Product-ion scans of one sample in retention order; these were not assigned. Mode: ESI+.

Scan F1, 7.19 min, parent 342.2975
84.091 211 / 90.055 1000 / 109.105 89 / 185.125 140 / 253.235 51 / 273.008 107 / 284.261 96 / 318.925 112 / 319.229 58

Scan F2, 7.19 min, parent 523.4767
95.088 179 / 212.120 119 / 281.102 51 / 307.144 97 / 445.159 77 / 465.125 48 / 479.163 65 / 523.472 1000

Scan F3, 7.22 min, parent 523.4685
95.082 142 / 140.067 152 / 165.073 110 / 207.211 214 / 208.208 195 / 225.224 174 / 244.946 139 / 476.328 184 / 521.246 123 / 523.469 1000

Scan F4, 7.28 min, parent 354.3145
127.109 321 / 131.091 143 / 230.139 232 / 297.086 387 / 331.303 1000

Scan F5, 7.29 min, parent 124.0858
123.094 95 / 124.033 90 / 124.084 1000 / 124.142 34

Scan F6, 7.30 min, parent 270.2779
269.761 53 / 270.277 1000 / 270.406 75 / 270.432 81

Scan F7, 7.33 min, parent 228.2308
121.089 228 / 169.040 51 / 204.982 146 / 228.227 1000

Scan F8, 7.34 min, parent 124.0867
124.055 108 / 124.085 1000

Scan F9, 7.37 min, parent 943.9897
198.968 82 / 214.009 68 / 226.875 139 / 246.063 77 / 505.737 66 / 587.232 61 / 694.572 124 / 767.466 85 / 851.411 89 / 943.992 1000

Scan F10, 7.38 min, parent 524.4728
95.089 1000 / 137.130 662 / 225.229 473 / 234.850 270 / 477.015 149 / 522.544 729 / 524.480 675

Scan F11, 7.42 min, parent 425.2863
97.027 80 / 117.094 75 / 234.994 32 / 253.139 77 / 364.991 73 / 423.289 75 / 423.362 77 / 425.282 1000

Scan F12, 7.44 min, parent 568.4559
226.956 245 / 281.307 193 / 282.303 208 / 311.298 405 / 312.289 186 / 317.107 152 / 368.341 1000 / 369.346 376 / 389.247 182 / 566.554 193

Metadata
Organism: Staphylococcus aureus
Mass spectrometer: maXis
Preparation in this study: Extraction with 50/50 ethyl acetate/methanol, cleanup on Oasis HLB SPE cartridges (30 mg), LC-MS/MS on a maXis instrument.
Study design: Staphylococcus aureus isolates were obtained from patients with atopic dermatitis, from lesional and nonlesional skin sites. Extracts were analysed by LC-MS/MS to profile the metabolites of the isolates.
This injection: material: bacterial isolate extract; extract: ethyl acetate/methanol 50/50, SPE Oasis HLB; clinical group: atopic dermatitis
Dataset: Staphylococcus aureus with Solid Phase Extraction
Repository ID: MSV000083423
